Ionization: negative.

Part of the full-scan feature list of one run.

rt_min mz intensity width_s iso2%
1.53 890.562 7.7e4 26 -
1.53 91.178 7.7e4 48 -
1.53 918.593 6.0e4 27 -
1.53 717.532 5.0e4 54 -
1.53 253.218 4.8e4 26 -
1.53 840.583 4.2e4 33 -
1.53 804.546 4.1e4 32 -
1.53 914.559 4.0e4 24 -
1.55 311.169 5.2e5 21 -
1.55 844.578 3.0e5 33 -
1.55 281.249 2.0e5 21 10
1.55 297.154 1.9e5 15 3
1.55 369.981 1.9e5 11 -
1.55 806.562 1.4e5 41 -
1.55 840.548 1.2e5 30 -
1.55 778.571 1.1e5 35 -
1.55 856.615 1.1e5 42 -
1.55 388.156 1.0e5 14 -
1.55 298.944 9.8e4 8 -
1.55 804.583 7.2e4 42 -
1.55 698.563 6.5e4 32 -
1.55 873.612 5.7e4 35 -
1.55 673.486 5.4e4 35 -
1.55 303.234 4.2e4 20 -
1.57 447.135 1.7e5 32 -
1.57 699.501 6.7e4 33 -
1.57 671.469 4.4e4 24 -
1.58 790.532 1.1e5 26 -
1.58 834.591 6.2e4 50 -
1.58 891.565 4.2e4 24 -
1.58 762.555 3.9e4 32 -
1.60 376.253 4.7e4 21 -
1.61 248.080 1.0e5 36 -
1.61 814.528 4.2e4 27 -
1.63 849.614 1.6e5 64 -
1.63 761.554 7.1e4 38 -
1.63 861.621 6.2e4 45 -
1.63 223.029 4.8e4 36 -
1.66 239.060 1.1e5 29 -
1.66 735.534 4.3e4 38 -
1.68 269.140 1.9e5 30 -
1.68 860.618 1.2e5 50 -
1.68 791.535 6.1e4 17 -
1.73 765.575 7.9e4 48 -
1.73 736.535 5.7e4 50 -
1.76 584.359 1.1e5 33 -
1.76 616.475 7.6e4 40 -
1.76 850.617 5.1e4 60 -
1.78 700.534 5.6e4 51 -
1.78 807.601 5.4e4 51 -
1.88 716.529 1.1e5 61 -
1.88 123.902 5.7e4 73 -
1.91 744.559 2.1e5 83 -
1.93 482.255 6.2e4 32 -
1.93 205.160 1.2e5 54 -
1.96 556.328 6.2e4 33 -
1.98 498.290 5.5e4 29 -
2.03 185.155 8.7e4 51 -
2.05 289.102 3.0e5 28 -
2.06 165.041 2.7e5 39 -
2.08 433.080 6.5e4 25 -
2.08 448.308 4.9e4 19 -
2.08 114.936 4.1e4 92 -
2.11 465.107 3.6e5 23 5
2.11 464.110 9.2e4 21 -
2.11 290.106 5.2e4 25 -
2.11 226.182 4.3e4 28 -
2.13 437.112 4.8e4 20 -
2.18 228.161 5.6e4 21 -
2.24 480.105 2.1e5 20 -
2.29 404.089 2.5e5 14 -
2.29 276.012 7.0e4 9 -
2.29 163.077 5.1e4 18 -
2.29 778.573 4.4e4 8 -
2.31 453.107 2.7e5 32 6
2.31 420.084 2.6e5 12 -
2.31 452.110 6.3e4 29 -
2.31 183.030 4.8e4 17 -
2.36 129.056 1.7e5 44 -
2.36 193.026 5.9e4 23 -
2.39 911.198 6.8e4 33 -
2.39 927.193 6.2e4 32 -
2.39 127.077 4.3e4 59 -
2.39 483.390 4.3e4 6 -
2.39 183.103 4.0e4 49 -
2.41 172.992 4.7e4 30 -
2.44 483.164 5.0e4 54 -
2.46 258.921 8.0e4 33 -
2.46 153.031 6.2e4 32 -
2.46 197.057 4.9e4 39 -
2.49 129.020 3.7e5 85 -
2.49 172.958 7.1e4 54 -
2.49 173.057 5.9e4 18 -
2.49 317.052 5.8e4 14 -
2.49 482.838 5.4e4 9 -
2.49 300.084 5.3e4 19 -
2.49 232.024 4.0e4 14 -
2.51 198.955 8.0e4 62 -
2.51 483.404 4.2e4 9 -
2.51 568.096 4.0e4 24 -
